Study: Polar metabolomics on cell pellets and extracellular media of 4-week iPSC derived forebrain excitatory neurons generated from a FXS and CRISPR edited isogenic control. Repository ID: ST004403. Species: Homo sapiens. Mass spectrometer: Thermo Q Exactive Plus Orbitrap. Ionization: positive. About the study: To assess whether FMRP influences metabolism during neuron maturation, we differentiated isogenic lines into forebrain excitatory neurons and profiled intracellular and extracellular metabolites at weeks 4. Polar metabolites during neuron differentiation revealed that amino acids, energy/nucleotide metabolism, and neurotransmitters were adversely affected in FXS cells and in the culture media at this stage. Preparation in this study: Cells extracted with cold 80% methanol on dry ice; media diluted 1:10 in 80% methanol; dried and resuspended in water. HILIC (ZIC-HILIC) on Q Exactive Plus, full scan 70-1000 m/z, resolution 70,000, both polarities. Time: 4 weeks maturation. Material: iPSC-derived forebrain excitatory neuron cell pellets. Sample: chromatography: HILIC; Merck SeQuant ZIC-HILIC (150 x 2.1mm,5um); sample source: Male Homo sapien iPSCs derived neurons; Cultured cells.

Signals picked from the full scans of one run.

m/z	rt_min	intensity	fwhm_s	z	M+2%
452.880	13.97	3.8e4	6	-	-
129.139	13.97	3.4e4	10	-	-
212.165	14.00	4.6e4	86	-	-
311.269	14.00	4.0e4	26	-	-
183.102	14.00	4.0e4	16	-	-
115.076	14.00	3.1e4	14	-	-
154.990	14.00	3.1e4	12	-	-
256.984	14.00	3.0e4	13	-	-
220.170	14.02	4.6e4	20	-	-
212.212	14.02	4.5e4	48	-	-
314.269	14.02	4.4e4	48	-	-
98.080	14.02	3.4e4	15	-	-
155.093	14.02	3.1e4	12	-	-
340.268	14.04	4.9e4	39	-	-
216.123	14.04	4.7e4	52	-	-
224.165	14.04	3.6e4	16	-	-
112.040	14.07	4.8e4	38	-	-
170.093	14.07	4.6e4	75	-	-
96.958	14.07	3.9e4	25	-	-
124.004	14.07	2.9e4	10	-	-
260.072	14.09	5.7e4	88	-	-
174.149	14.09	3.9e4	20	-	-
284.889	14.12	4.5e4	78	-	-
200.237	14.12	3.8e4	20	-	-
221.023	14.12	3.1e4	9	-	-
132.121	14.12	2.8e4	14	-	-
244.033	14.14	4.8e4	55	-	-
201.160	14.14	4.8e4	110	-	-
117.091	14.14	4.4e4	125	-	-
195.113	14.14	3.0e4	19	-	-
186.149	14.17	4.6e4	90	-	-
127.123	14.17	4.5e4	10	-	-
177.113	14.17	3.1e4	14	-	-
166.065	14.19	1.9e5	338	-	-
239.932	14.19	6.7e4	177	-	-
139.098	14.19	4.9e4	70	-	-
136.112	14.19	4.6e4	16	-	-
88.073	14.19	4.4e4	32	-	-
238.898	14.19	4.1e4	6	-	-
115.070	14.19	4.1e4	41	-	-
163.087	14.19	4.0e4	14	-	-
185.165	14.19	3.9e4	22	-	-
198.149	14.19	3.6e4	23	-	-
164.093	14.21	4.9e4	46	-	-
197.092	14.21	4.0e4	16	-	-
211.108	14.21	3.7e4	13	-	-
197.129	14.24	4.6e4	23	-	-
266.080	14.24	4.3e4	17	-	-
204.123	14.24	3.5e4	13	-	-
160.901	14.24	3.4e4	28	-	-
297.242	14.26	4.9e4	59	-	-
173.092	14.26	4.1e4	17	-	-
214.253	14.26	3.7e4	14	-	-
119.040	14.26	3.0e4	19	-	-
196.126	14.29	3.8e4	12	-	-
140.021	14.31	4.3e4	44	-	-
274.994	14.31	4.3e4	17	-	-
200.165	14.31	4.0e4	55	-	-
191.093	14.31	3.4e4	10	-	-
351.937	14.33	4.2e4	14	-	-
256.984	14.33	3.2e4	12	-	-
127.062	14.36	4.1e4	97	-	-
212.085	14.36	4.1e4	19	-	-
133.101	14.36	3.9e4	41	-	-
101.035	14.36	3.6e4	10	-	-
113.104	14.36	3.2e4	10	-	-
211.108	14.38	4.2e4	12	-	-
71.069	14.38	4.0e4	41	-	-
221.024	14.38	3.3e4	9	-	-
141.091	14.38	3.2e4	12	-	-
241.179	14.38	3.2e4	14	-	-
181.031	14.43	7.9e4	149	-	-
143.118	14.43	4.8e4	48	-	-
135.067	14.43	4.2e4	16	-	-
583.276	14.43	4.0e4	44	-	-
286.310	14.43	3.9e4	39	-	-
168.069	14.43	3.7e4	28	-	-
121.076	14.43	3.2e4	29	-	-
244.191	14.43	3.1e4	16	-	-
144.077	14.46	5.2e4	110	-	-
171.077	14.46	3.3e4	19	-	-
96.958	14.46	3.2e4	10	-	-
183.113	14.46	3.2e4	29	-	-
209.190	14.46	3.1e4	10	-	-
132.089	14.46	2.7e4	20	-	-
274.910	14.48	5.8e4	45	-	-
290.269	14.48	4.2e4	20	-	-
212.033	14.48	3.8e4	35	-	-
117.139	14.50	4.9e4	65	-	-
205.004	14.50	4.2e4	71	-	-
165.077	14.50	4.0e4	15	-	-
601.286	14.50	4.0e4	39	-	-
240.143	14.50	3.6e4	7	-	-
200.237	14.50	3.0e4	10	-	-
133.076	14.53	4.1e4	88	-	-
188.107	14.53	3.7e4	10	-	-
186.124	14.53	3.6e4	13	-	-
388.181	14.53	3.5e4	12	-	-
303.921	14.55	3.9e4	36	-	-
266.080	14.55	3.9e4	13	-	-
126.078	14.55	3.5e4	12	-	-
398.265	14.55	3.0e4	10	-	-
230.175	14.58	3.6e4	15	-	-
196.126	14.60	3.0e4	17	-	-
203.184	14.60	2.9e4	23	-	-
141.051	14.62	1.3e5	204	-	-
106.053	14.62	4.1e4	32	-	-
105.070	14.62	3.5e4	25	-	-
160.901	14.62	3.4e4	12	-	-
212.128	14.62	3.4e4	17	-	-
308.091	14.65	3.0e4	17	-	-
162.113	14.67	5.5e4	28	-	-
159.077	14.67	4.2e4	28	-	-
256.984	14.67	4.0e4	20	-	-
200.201	14.70	4.9e4	22	-	-
209.138	14.70	3.5e4	13	-	-
220.170	14.70	3.0e4	9	-	-
124.041	14.72	2.3e5	334	-	-
160.116	14.72	4.7e4	122	-	-
212.212	14.72	4.5e4	83	-	-
157.080	14.72	4.3e4	15	-	-
274.994	14.72	4.2e4	6	-	-
188.942	14.72	4.2e4	45	-	-
184.920	14.72	3.6e4	19	-	-
301.932	14.72	3.2e4	48	-	-
125.038	14.75	2.6e5	335	-	-
392.287	14.75	3.6e4	19	-	-
268.104	14.75	3.4e4	16	-	-
96.958	14.77	4.9e4	84	-	-
107.086	14.77	4.6e4	9	-	-
139.075	14.77	4.5e4	41	-	-
284.889	14.77	3.8e4	9	-	-
168.113	14.77	3.7e4	7	-	-
74.100	14.77	3.4e4	16	-	-
137.984	14.79	1.4e5	188	-	-
240.143	14.79	4.3e4	15	-	-
200.165	14.79	3.7e4	20	-	-
213.094	14.79	3.6e4	20	-	-
74.095	14.82	7.9e4	19	-	-
88.073	14.82	5.3e4	81	-	-
212.085	14.82	4.0e4	13	-	-
112.040	14.82	3.9e4	74	-	-
121.101	14.82	3.1e4	15	-	-
159.157	14.82	2.7e4	10	-	-
202.886	14.84	3.2e4	6	-	-
115.076	14.87	4.0e4	12	-	-
180.138	14.87	4.0e4	17	-	-
185.129	14.87	3.4e4	16	-	-
192.138	14.89	4.5e4	100	-	-
168.066	14.89	4.1e4	30	-	-
76.040	14.89	4.0e4	22	-	-
195.113	14.89	3.9e4	12	-	-
264.889	14.89	3.4e4	9	-	-
200.128	14.92	5.4e4	139	-	-
219.989	14.92	5.4e4	148	-	-
195.088	14.92	4.7e4	113	-	-
211.097	14.92	4.6e4	52	-	-
141.091	14.92	3.9e4	33	-	-
311.269	14.92	3.4e4	12	-	-
192.102	14.92	3.1e4	13	-	-
142.098	14.92	3.0e4	9	-	-
340.268	14.94	5.1e4	107	-	-
188.092	14.94	4.5e4	19	-	-
167.154	14.94	4.4e4	81	-	-
135.117	14.94	4.2e4	45	-	-
230.175	14.94	3.6e4	48	-	-
75.064	14.96	3.9e4	9	-	-
211.108	14.96	3.5e4	7	-	-
87.100	14.96	3.2e4	9	-	-
179.118	14.96	2.9e4	15	-	-
178.098	14.99	4.6e4	128	-	-
186.124	14.99	3.4e4	19	-	-
150.103	15.01	5.3e4	187	-	-
313.176	15.01	4.9e4	38	-	-
200.237	15.01	4.6e4	13	-	-
124.004	15.01	3.5e4	13	-	-
383.217	15.04	4.3e4	83	-	-
170.081	15.04	3.9e4	13	-	-
429.279	15.04	3.7e4	19	-	-
194.154	15.04	3.4e4	20	-	-
141.077	15.04	3.3e4	12	-	-
202.886	15.04	3.2e4	12	-	-
195.975	15.06	5.9e4	161	-	-
84.064	15.06	4.4e4	70	-	-
197.009	15.08	7.3e4	142	-	-
235.181	15.08	4.7e4	74	-	-
216.123	15.08	4.5e4	13	-	-
71.069	15.08	4.5e4	15	-	-
123.117	15.08	4.2e4	77	-	-
137.107	15.08	3.8e4	36	-	-
601.286	15.08	3.4e4	12	-	-
251.200	15.08	3.0e4	14	-	-
186.961	15.13	8.8e4	199	-	-
151.035	15.13	5.7e4	223	-	-
113.060	15.13	5.3e4	97	-	-
173.117	15.13	4.4e4	15	-	-
127.062	15.13	4.2e4	19	-	-
392.287	15.13	4.0e4	19	-	-
197.154	15.13	3.7e4	9	-	-
178.159	15.13	3.4e4	10	-	-
